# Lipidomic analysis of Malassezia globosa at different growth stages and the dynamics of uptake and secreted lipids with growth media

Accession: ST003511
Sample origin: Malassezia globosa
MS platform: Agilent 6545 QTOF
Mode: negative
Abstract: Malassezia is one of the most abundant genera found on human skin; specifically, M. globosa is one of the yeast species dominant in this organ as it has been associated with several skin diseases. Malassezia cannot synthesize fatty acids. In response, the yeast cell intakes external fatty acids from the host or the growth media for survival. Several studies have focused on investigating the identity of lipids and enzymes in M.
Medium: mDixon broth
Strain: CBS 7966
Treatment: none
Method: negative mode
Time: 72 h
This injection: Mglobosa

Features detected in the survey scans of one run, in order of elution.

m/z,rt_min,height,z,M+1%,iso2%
142.924,19.95,1.1e3,-,-,-
416.324,19.96,2.0e3,-,-,-
146.012,19.96,1.9e3,-,-,-
399.314,19.96,1.2e3,-,-,-
186.956,19.97,9.6e2,-,-,-
413.309,20.00,1.1e3,-,-,-
128.001,20.00,1.1e3,-,-,-
559.328,20.00,1.0e3,-,-,-
1564.124,20.00,9.8e2,-,-,-
189.022,20.00,9.1e2,-,-,-
460.315,20.01,2.1e3,-,-,-
532.320,20.01,1.0e3,-,-,-
207.010,20.04,9.4e2,-,-,-
248.972,20.04,1.5e3,-,-,-
453.293,20.07,1.4e3,-,-,-
262.039,20.07,9.4e2,-,-,-
201.022,20.09,9.3e2,-,-,-
175.873,20.09,9.6e2,-,-,-
219.028,20.10,1.1e3,-,-,-
452.296,20.12,1.2e3,-,-,-
118.996,20.13,1.2e3,-,-,-
248.972,20.14,1.2e3,-,-,-
461.330,20.14,1.0e3,-,-,-
162.007,20.15,9.5e2,-,-,-
219.029,20.16,9.6e2,-,-,-
558.331,20.16,1.1e3,-,-,-
429.304,20.17,1.4e3,-,-,-
234.026,20.17,9.8e2,-,-,-
265.149,20.20,1.5e3,-,-,-
825.630,20.21,1.1e3,-,-,-
148.008,20.21,1.0e3,-,-,-
461.330,20.21,1.6e3,-,-,-
132.013,20.22,1.8e3,-,-,-
559.331,20.22,1.2e3,-,-,-
1055.045,20.23,1.0e3,1,57,-
593.127,20.25,1.6e3,-,-,-
162.007,20.25,9.7e2,-,-,-
531.318,20.25,2.1e3,-,-,-
191.016,20.26,1.6e3,-,-,-
1443.190,20.26,2.2e3,-,-,-
206.014,20.27,1.2e3,-,-,-
235.023,20.27,1.1e3,-,-,-
157.014,20.28,1.7e3,-,-,-
415.320,20.28,1.7e3,-,-,-
1562.124,20.28,1.5e3,-,-,-
1560.126,20.30,1.5e3,-,-,-
490.316,20.30,1.2e3,-,-,-
218.928,20.30,1.5e3,-,-,-
149.006,20.30,1.1e3,-,-,-
1222.133,20.32,1.2e3,-,-,-
1561.124,20.33,1.9e3,-,-,-
255.233,20.33,1.1e3,-,-,-
248.961,20.33,9.7e2,-,-,-
1496.363,20.34,1.2e3,-,-,-
935.113,20.34,1.1e3,-,-,-
1338.269,20.34,1.0e3,1,103,-
1551.373,20.35,1.5e3,1,128,-
995.080,20.35,1.5e3,-,-,-
1539.366,20.35,1.3e3,1,101,74
1249.219,20.35,1.1e3,1,47,-
1482.367,20.35,9.7e2,1,98,91
1596.367,20.35,9.5e2,1,90,100
938.112,20.35,9.3e2,-,-,-
1515.363,20.35,9.2e2,1,65,-
1220.135,20.35,2.1e3,-,-,-
1158.169,20.35,1.7e3,1,84,67
104.997,20.35,1.7e3,-,-,-
1157.170,20.35,1.4e3,-,-,-
1411.363,20.35,1.0e3,-,-,-
1509.364,20.35,1.0e3,1,132,-
1413.365,20.35,9.6e2,-,-,-
1497.364,20.36,1.8e3,-,-,-
1570.369,20.36,1.5e3,1,67,77
1452.372,20.36,9.6e2,-,-,-
937.113,20.36,1.1e3,-,-,-
1459.367,20.36,1.0e3,-,-,-
1538.366,20.37,1.2e3,-,-,-
530.321,20.37,1.5e3,-,-,-
1410.365,20.37,1.0e3,-,-,-
247.063,20.37,1.0e3,-,-,-
1563.123,20.39,1.6e3,-,-,-
472.314,20.39,1.4e3,-,-,-
769.622,20.39,1.2e3,-,-,-
129.021,20.40,1.2e3,-,-,-
559.328,20.40,1.2e3,-,-,-
312.173,20.40,9.3e2,-,-,-
147.009,20.41,1.8e3,-,-,-
219.028,20.41,9.7e2,-,-,-
503.321,20.42,1.2e3,-,-,-
143.901,20.42,2.1e3,-,-,-
1444.188,20.42,1.4e3,-,-,-
297.154,20.42,1.0e3,-,-,-
1493.311,20.45,1.9e3,-,-,-
513.328,20.45,1.2e3,-,-,-
709.651,20.45,1.0e3,-,-,-
186.956,20.46,1.1e3,-,-,-
284.269,20.46,1.0e3,-,-,-
297.048,20.47,1.6e3,-,-,-
1494.314,20.47,2.3e3,1,97,78
371.067,20.47,1.9e3,1,34,-
1425.326,20.48,1.1e3,-,-,-
725.644,20.48,1.1e3,-,-,-
163.003,20.48,1.4e3,-,-,-
202.019,20.49,1.3e3,-,-,-
339.327,20.49,1.1e3,-,-,-
207.010,20.50,1.1e3,-,-,-
998.079,20.50,9.8e2,1,77,-
234.026,20.50,1.3e3,-,-,-
1400.234,20.50,9.3e2,1,70,-
1221.134,20.51,1.6e3,-,-,-
996.080,20.52,1.5e3,1,83,-
1398.236,20.52,9.4e2,1,118,-
1684.398,20.56,2.3e3,-,-,-
813.600,20.56,9.8e2,-,-,-
1617.405,20.57,1.6e3,1,132,-
1648.400,20.57,1.1e3,1,55,-
149.010,20.57,2.3e3,-,-,-
1643.403,20.57,1.5e3,1,159,-
457.300,20.57,1.5e3,-,-,-
1659.396,20.57,1.0e3,1,84,-
1772.400,20.58,1.5e3,1,90,83
218.052,20.58,1.4e3,-,-,-
783.564,20.58,1.0e3,1,63,-
186.007,20.58,2.1e3,-,-,-
459.315,20.58,1.7e3,-,-,-
105.017,20.58,1.2e3,-,-,-
1742.400,20.58,1.1e3,1,107,100
115.002,20.58,9.8e2,-,-,-
219.049,20.59,2.2e3,-,-,-
202.999,20.59,1.2e3,-,-,-
291.051,20.60,1.5e3,-,-,-
326.188,20.60,1.4e3,-,-,-
429.268,20.60,1.4e3,-,-,-
275.056,20.60,1.2e3,-,-,-
474.315,20.60,1.2e3,-,-,-
1444.191,20.60,1.0e3,1,60,-
204.001,20.60,1.7e3,-,-,-
145.049,20.61,1.5e3,-,-,-
447.315,20.61,1.2e3,-,-,-
290.055,20.61,9.8e2,-,-,-
248.960,20.62,9.7e2,-,-,-
232.012,20.63,1.4e3,-,-,-
134.894,20.63,1.4e3,-,-,-
747.618,20.66,1.1e3,-,-,-
415.322,20.66,1.0e3,-,-,-
559.325,20.66,1.1e3,-,-,-
309.175,20.67,1.2e3,-,-,-
128.002,20.67,1.2e3,-,-,-
144.053,20.68,1.1e3,-,-,-
157.013,20.69,1.1e3,-,-,-
132.867,20.71,1.6e3,-,-,-
446.320,20.71,1.0e3,-,-,-
170.833,20.72,9.3e2,-,-,-
207.011,20.73,1.1e3,-,-,-
235.023,20.73,9.2e2,-,-,-
462.312,20.73,1.4e3,-,-,-
134.894,20.74,1.4e3,-,-,-
203.016,20.74,1.3e3,-,-,-
607.461,20.76,9.5e2,-,-,-
257.938,20.76,9.7e2,-,-,-
163.004,20.77,1.1e3,-,-,-
559.328,20.78,9.9e2,-,-,-
133.010,20.79,1.4e3,-,-,-
1028.870,20.81,9.7e2,-,-,-
453.289,20.82,1.3e3,-,-,-
1567.329,20.83,9.4e2,1,104,92
513.329,20.83,1.2e3,-,-,-
233.029,20.83,1.0e3,-,-,-
471.382,20.84,2.0e3,-,-,-
444.322,20.85,1.0e3,-,-,-
1221.135,20.86,1.1e3,1,59,-
593.131,20.86,1.1e3,-,-,-
565.380,20.87,1.3e3,-,-,-
139.007,20.87,1.7e3,-,-,-
542.320,20.89,1.0e3,-,-,-
1434.348,20.90,2.2e3,1,106,78
326.189,20.91,1.4e3,-,-,-
234.026,20.91,1.1e3,-,-,-
517.317,20.91,1.0e3,-,-,-
205.052,20.91,9.6e2,-,-,-
1433.347,20.92,1.7e3,-,-,-
118.996,20.92,1.3e3,-,-,-
247.062,20.92,9.2e2,-,-,-
129.021,20.92,1.3e3,-,-,-
175.874,20.92,9.7e2,-,-,-
1437.345,20.93,1.2e3,1,71,-
501.309,20.93,9.9e2,-,-,-
104.997,20.93,1.6e3,-,-,-
162.007,20.94,1.1e3,-,-,-
559.326,20.94,9.3e2,1,57,-
415.319,20.97,1.6e3,-,-,-
453.290,20.97,9.7e2,-,-,-
531.318,20.98,2.0e3,-,-,-
1175.779,20.99,1.2e3,-,-,-
769.622,20.99,1.0e3,1,57,-
1584.381,21.01,1.4e3,-,-,-
1571.383,21.01,1.8e3,1,110,-
1628.389,21.01,1.7e3,1,82,65
1614.381,21.01,1.2e3,1,98,73
248.971,21.01,9.1e2,-,-,-
